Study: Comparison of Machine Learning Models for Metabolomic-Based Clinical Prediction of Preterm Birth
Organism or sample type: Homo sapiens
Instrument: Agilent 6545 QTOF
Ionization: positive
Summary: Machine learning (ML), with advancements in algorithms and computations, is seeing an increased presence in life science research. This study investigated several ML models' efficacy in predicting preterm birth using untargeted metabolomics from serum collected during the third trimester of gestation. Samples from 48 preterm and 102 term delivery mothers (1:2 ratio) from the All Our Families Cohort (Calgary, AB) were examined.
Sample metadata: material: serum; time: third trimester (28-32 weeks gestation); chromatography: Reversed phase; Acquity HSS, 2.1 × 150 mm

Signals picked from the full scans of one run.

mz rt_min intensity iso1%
203.104 6.05 2.5e3 -
181.122 6.05 5.8e2 -
295.189 6.06 9.2e2 -
389.213 6.06 6.2e2 -
458.331 6.06 8.1e2 -
108.051 6.07 6.3e2 -
177.148 6.08 1.4e3 -
261.104 6.08 1.0e3 -
313.161 6.08 6.2e2 -
198.148 6.08 5.8e2 -
223.093 6.08 5.6e2 -
309.130 6.09 1.7e3 -
143.054 6.10 5.7e2 -
713.427 6.10 5.6e2 -
291.117 6.10 1.4e3 -
247.153 6.10 1.2e3 -
163.568 6.10 1.1e3 -
317.192 6.10 1.0e3 -
368.209 6.10 8.3e2 -
239.162 6.12 2.1e3 -
390.222 6.12 7.7e2 -
284.155 6.12 6.7e2 -
239.088 6.12 1.4e3 -
502.357 6.13 8.2e2 -
271.151 6.14 2.8e3 12
255.120 6.14 1.1e3 -
225.110 6.15 1.4e3 -
433.239 6.15 5.9e2 -
202.099 6.16 1.4e3 -
182.117 6.16 8.0e2 -
150.091 6.16 5.5e2 -
285.095 6.18 2.1e3 -
296.147 6.18 7.3e2 -
125.095 6.18 6.0e2 -
343.171 6.18 5.5e2 -
347.159 6.20 2.1e3 22
303.120 6.20 2.1e3 14
211.094 6.20 1.2e3 -
233.075 6.20 7.3e2 -
552.342 6.21 1.4e3 -
